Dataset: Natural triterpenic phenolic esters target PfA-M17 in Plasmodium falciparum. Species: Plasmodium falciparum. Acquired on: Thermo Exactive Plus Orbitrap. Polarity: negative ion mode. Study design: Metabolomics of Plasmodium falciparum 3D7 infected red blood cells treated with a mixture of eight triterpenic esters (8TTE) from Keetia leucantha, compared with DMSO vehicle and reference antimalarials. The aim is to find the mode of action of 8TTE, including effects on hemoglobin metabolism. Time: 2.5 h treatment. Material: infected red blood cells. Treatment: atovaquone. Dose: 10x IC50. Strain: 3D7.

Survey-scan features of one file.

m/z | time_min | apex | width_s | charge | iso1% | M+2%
264.951 | 13.90 | 6.1e5 | 6 | - | - | -
202.035 | 13.90 | 4.8e5 | 6 | - | - | -
204.998 | 13.90 | 4.1e5 | 5 | - | - | -
742.065 | 13.91 | 1.1e6 | 6 | 1 | 25 | -
131.071 | 13.92 | 3.7e6 | 8 | 1 | 8 | -
174.959 | 13.92 | 3.6e6 | 14 | - | - | -
159.065 | 13.92 | 1.8e6 | 16 | 1 | 9 | -
205.034 | 13.92 | 1.2e6 | 6 | 1 | 12 | -
210.149 | 13.92 | 5.6e5 | 13 | 1 | 18 | -
918.028 | 13.92 | 4.0e5 | 6 | 1 | 32 | -
402.993 | 13.93 | 8.3e5 | 5 | 1 | 10 | -
272.923 | 13.94 | 2.5e6 | 2 | - | - | -
344.279 | 13.94 | 1.2e6 | 14 | 1 | 23 | 5
174.972 | 13.94 | 7.2e5 | 7 | - | - | -
345.238 | 13.94 | 5.1e5 | 10 | - | - | -
442.015 | 13.94 | 3.9e5 | 6 | - | - | -
268.227 | 13.95 | 4.7e5 | 6 | - | - | -
218.139 | 13.96 | 3.5e6 | 9 | - | - | -
158.118 | 13.96 | 3.2e6 | 26 | 1 | 10 | -
155.071 | 13.96 | 2.5e6 | 3 | - | - | -
232.154 | 13.98 | 3.4e6 | 5 | - | - | -
230.175 | 13.98 | 1.2e6 | 54 | - | - | -
232.045 | 13.98 | 8.6e5 | 5 | - | - | -
366.982 | 13.98 | 8.4e5 | 7 | 1 | 10 | -
115.039 | 13.98 | 7.5e5 | 4 | - | - | -
246.061 | 13.99 | 2.5e6 | 8 | - | - | -
320.977 | 13.99 | 4.2e5 | 6 | - | - | -
344.243 | 13.99 | 4.0e5 | 13 | - | - | -
111.008 | 14.00 | 1.9e6 | 3 | 1 | 8 | -
240.159 | 14.00 | 6.8e5 | 9 | 1 | 14 | -
328.248 | 14.00 | 5.6e5 | 10 | 1 | 20 | -
227.175 | 14.00 | 5.4e5 | 11 | 1 | 20 | -
348.972 | 14.00 | 5.4e5 | 6 | - | - | -
174.113 | 14.00 | 4.4e5 | 58 | - | - | -
154.998 | 14.01 | 1.5e6 | 6 | - | - | -
288.986 | 14.01 | 4.9e5 | 6 | - | - | -
332.243 | 14.01 | 3.8e5 | 9 | - | - | -
270.975 | 14.02 | 1.8e6 | 5 | 1 | 7 | -
196.922 | 14.02 | 9.6e5 | 6 | - | - | -
140.966 | 14.02 | 9.0e5 | 5 | - | - | -
290.196 | 14.02 | 5.6e5 | 12 | 1 | 17 | -
342.227 | 14.02 | 3.9e5 | 13 | - | - | -
232.154 | 14.03 | 3.7e6 | 3 | - | - | -
141.055 | 14.03 | 1.3e6 | 3 | - | - | -
624.849 | 14.03 | 7.0e5 | 5 | - | - | -
302.232 | 14.04 | 3.9e6 | 12 | 1 | 18 | -
176.959 | 14.06 | 2.6e6 | 3 | - | - | -
203.055 | 14.06 | 7.2e5 | 6 | - | - | -
350.931 | 14.06 | 5.6e5 | 3 | - | - | -
219.142 | 14.06 | 4.9e5 | 30 | - | - | -
196.938 | 14.07 | 2.1e6 | 52 | - | - | -
372.901 | 14.07 | 1.7e6 | 81 | - | - | -
141.055 | 14.08 | 1.9e6 | 5 | 1 | 10 | -
347.170 | 14.08 | 1.6e6 | 6 | 1 | 18 | -
406.243 | 14.09 | 6.7e5 | 9 | 1 | 21 | -
256.959 | 14.09 | 5.7e5 | 30 | - | - | -
418.243 | 14.09 | 3.8e5 | 7 | 1 | 21 | -
202.107 | 14.09 | 8.0e5 | 11 | 1 | 11 | -
548.864 | 14.10 | 1.2e6 | 37 | - | - | -
724.827 | 14.10 | 4.5e5 | 20 | - | - | -
129.092 | 14.11 | 4.0e5 | 7 | - | - | -
176.935 | 14.12 | 4.6e5 | 6 | - | - | -
205.034 | 14.13 | 1.5e6 | 7 | 1 | 8 | -
173.085 | 14.13 | 3.9e5 | 3 | - | - | -
200.128 | 14.14 | 7.9e5 | 18 | - | - | -
131.071 | 14.15 | 3.8e6 | 10 | 1 | 7 | -
246.170 | 14.15 | 9.8e5 | 58 | 1 | 16 | -
156.066 | 14.15 | 4.5e5 | 6 | - | - | -
260.149 | 14.16 | 1.4e6 | 54 | 1 | 15 | -
474.032 | 14.17 | 1.2e6 | 6 | 1 | 13 | -
403.830 | 14.17 | 9.1e5 | 38 | - | - | -
342.938 | 14.17 | 8.5e5 | 5 | - | - | -
264.941 | 14.17 | 6.4e5 | 6 | - | - | -
191.015 | 14.18 | 4.4e5 | 5 | - | - | -
166.974 | 14.19 | 2.8e6 | 5 | 1 | 3 | -
200.165 | 14.19 | 5.6e5 | 60 | - | - | -
200.985 | 14.19 | 5.6e5 | 5 | - | - | -
232.118 | 14.20 | 5.5e5 | 60 | - | - | -
268.191 | 14.22 | 1.5e6 | 10 | 1 | 18 | -
165.018 | 14.22 | 7.0e5 | 5 | - | - | -
276.987 | 14.23 | 3.2e6 | 2 | - | - | -
244.191 | 14.23 | 5.4e5 | 56 | - | - | -
272.222 | 14.26 | 1.2e6 | 10 | 1 | 15 | -
261.133 | 14.26 | 7.2e5 | 46 | - | - | -
332.206 | 14.26 | 5.1e5 | 49 | 1 | 22 | -
452.950 | 14.26 | 4.4e5 | 5 | - | - | -
161.081 | 14.27 | 3.4e6 | 9 | 1 | 8 | -
304.175 | 14.28 | 2.8e6 | 12 | 1 | 14 | -
143.071 | 14.28 | 2.1e6 | 9 | 1 | 8 | -
601.984 | 14.28 | 1.4e6 | 5 | 1 | 12 | -
276.197 | 14.28 | 5.5e5 | 43 | - | - | -
163.039 | 14.28 | 4.8e5 | 6 | - | - | -
142.087 | 14.28 | 4.0e5 | 30 | - | - | -
219.086 | 14.29 | 4.1e5 | 33 | - | - | -
174.960 | 14.30 | 1.5e6 | 17 | - | - | -
145.089 | 14.30 | 6.1e5 | 3 | - | - | -
235.117 | 14.30 | 4.5e5 | 62 | - | - | -
145.083 | 14.30 | 4.3e5 | 2 | - | - | -
203.092 | 14.31 | 5.9e5 | 17 | 1 | 11 | -
245.138 | 14.31 | 3.8e5 | 41 | - | - | -
303.082 | 14.32 | 4.6e5 | 5 | - | - | -
146.090 | 14.34 | 4.2e6 | 7 | 1 | 4 | -
145.089 | 14.34 | 6.7e5 | 5 | 1 | 15 | 57
291.180 | 14.34 | 4.6e5 | 6 | 1 | 16 | -
319.175 | 14.34 | 4.4e5 | 8 | 1 | 26 | -
155.067 | 14.34 | 4.2e5 | 2 | - | - | -
157.086 | 14.35 | 3.5e6 | 7 | 1 | 9 | -
156.102 | 14.35 | 2.7e6 | 6 | - | - | -
182.988 | 14.37 | 2.6e6 | 4 | - | - | -
378.248 | 14.37 | 9.1e5 | 8 | - | - | -
212.128 | 14.38 | 7.0e5 | 25 | - | - | -
215.175 | 14.38 | 3.9e5 | 38 | - | - | -
217.088 | 14.39 | 6.9e5 | 7 | - | - | -
400.232 | 14.40 | 6.1e5 | 7 | 1 | 20 | -
331.175 | 14.40 | 6.0e5 | 7 | - | - | -
314.196 | 14.40 | 5.7e5 | 10 | - | - | -
384.238 | 14.42 | 9.9e5 | 7 | 1 | 24 | -
329.159 | 14.42 | 6.9e5 | 7 | 1 | 18 | -
388.233 | 14.43 | 2.1e6 | 9 | 1 | 22 | -
511.409 | 14.43 | 1.3e6 | 7 | 1 | 30 | 5
237.073 | 14.43 | 4.3e5 | 8 | - | - | -
182.988 | 14.44 | 4.0e6 | 4 | 1 | 4 | -
155.074 | 14.44 | 8.7e5 | 7 | 1 | 18 | -
339.066 | 14.44 | 8.3e5 | 7 | - | - | -
251.175 | 14.44 | 4.6e5 | 7 | - | - | -
175.096 | 14.47 | 3.3e6 | 17 | - | - | -
228.196 | 14.47 | 1.8e6 | 58 | - | - | -
163.039 | 14.47 | 6.9e5 | 6 | 1 | 10 | -
443.384 | 14.48 | 1.0e6 | 10 | 1 | 28 | -
158.081 | 14.48 | 8.5e5 | 7 | - | - | -
211.097 | 14.48 | 6.4e5 | 7 | - | - | -
228.159 | 14.49 | 2.9e6 | 25 | 1 | 14 | -
329.280 | 14.49 | 1.0e6 | 29 | 1 | 21 | -
355.331 | 14.50 | 2.7e6 | 10 | 1 | 23 | -
391.308 | 14.50 | 2.7e6 | 10 | 1 | 24 | 32
243.008 | 14.50 | 7.2e5 | 21 | - | - | -
112.985 | 14.50 | 5.9e5 | 25 | - | - | -
303.082 | 14.50 | 5.4e5 | 5 | - | - | -
305.043 | 14.51 | 1.9e6 | 6 | 1 | 11 | -
157.050 | 14.51 | 5.7e5 | 7 | - | - | -
300.180 | 14.52 | 7.0e5 | 18 | 1 | 17 | -
233.102 | 14.53 | 2.5e6 | 67 | 1 | 12 | -
268.131 | 14.53 | 2.1e6 | 18 | 1 | 13 | 32
292.175 | 14.53 | 1.2e6 | 16 | 1 | 15 | -
320.206 | 14.53 | 5.5e5 | 21 | 1 | 17 | -
298.201 | 14.53 | 5.4e5 | 14 | 1 | 17 | -
196.975 | 14.56 | 6.4e5 | 5 | - | - | -
169.047 | 14.60 | 1.1e6 | 45 | - | - | -
256.227 | 14.60 | 6.2e5 | 10 | - | - | -
289.212 | 14.60 | 4.1e5 | 56 | - | - | -
316.248 | 14.60 | 3.9e5 | 9 | - | - | -
127.076 | 14.61 | 2.0e6 | 23 | 1 | 8 | -
219.086 | 14.61 | 4.6e5 | 29 | - | - | -
228.123 | 14.61 | 3.9e5 | 13 | - | - | -
129.055 | 14.63 | 3.1e6 | 7 | 1 | 6 | -
208.133 | 14.63 | 3.0e6 | 9 | 1 | 12 | -
217.071 | 14.63 | 2.4e6 | 2 | - | - | -
422.086 | 14.63 | 1.1e6 | 6 | 1 | 19 | -
401.337 | 14.63 | 1.0e6 | 35 | - | - | -
174.959 | 14.63 | 6.6e5 | 19 | - | - | -
258.206 | 14.63 | 6.3e5 | 17 | 1 | 20 | -
216.123 | 14.64 | 4.1e5 | 21 | - | - | -
205.071 | 14.64 | 4.0e5 | 6 | - | - | -
280.131 | 14.66 | 1.0e6 | 18 | 1 | 14 | 33
156.945 | 14.67 | 3.9e6 | 9 | - | - | -
302.160 | 14.67 | 5.3e5 | 12 | 1 | 14 | -
303.082 | 14.67 | 4.5e5 | 5 | - | - | -
289.164 | 14.70 | 2.0e6 | 52 | - | - | -
244.154 | 14.71 | 2.1e6 | 21 | 1 | 15 | -
275.149 | 14.71 | 5.4e5 | 68 | - | - | -
354.191 | 14.71 | 4.5e5 | 6 | - | - | -
366.190 | 14.71 | 3.9e5 | 5 | - | - | -
335.209 | 14.72 | 6.0e5 | 16 | 1 | 23 | -
350.196 | 14.74 | 5.3e5 | 6 | 1 | 24 | -
170.118 | 14.75 | 1.2e6 | 52 | - | - | -
187.060 | 14.75 | 7.9e5 | 5 | 1 | 11 | -
343.259 | 14.75 | 4.0e5 | 44 | - | - | -
242.139 | 14.75 | 7.0e5 | 20 | 1 | 15 | -
355.259 | 14.76 | 3.7e6 | 9 | 1 | 21 | 2
284.222 | 14.76 | 9.7e5 | 12 | - | - | -
383.290 | 14.76 | 3.8e5 | 9 | 1 | 25 | -
141.016 | 14.77 | 2.4e6 | 91 | - | - | -
359.254 | 14.77 | 2.0e6 | 22 | 1 | 19 | -
299.233 | 14.77 | 9.6e5 | 21 | 1 | 18 | -
341.243 | 14.79 | 6.6e5 | 83 | 1 | 24 | -
345.238 | 14.79 | 3.9e5 | 26 | - | - | -
198.113 | 14.80 | 1.0e6 | 28 | - | - | -
230.139 | 14.81 | 1.2e6 | 7 | 1 | 12 | -
159.098 | 14.81 | 8.1e5 | 5 | - | - | -
143.107 | 14.82 | 6.3e5 | 9 | - | - | -
300.217 | 14.82 | 4.4e5 | 50 | - | - | -
286.237 | 14.83 | 4.3e6 | 7 | 1 | 17 | -
305.043 | 14.83 | 4.0e6 | 6 | 1 | 9 | 5
156.945 | 14.83 | 3.1e6 | 14 | - | - | -
187.097 | 14.83 | 2.8e6 | 9 | 1 | 9 | -
143.071 | 14.83 | 2.7e6 | 10 | 1 | 8 | -
344.223 | 14.83 | 4.6e5 | 6 | - | - | -
226.995 | 14.83 | 3.8e5 | 5 | - | - | -
282.206 | 14.84 | 3.8e6 | 9 | 1 | 18 | -
159.098 | 14.85 | 1.7e6 | 6 | - | - | -
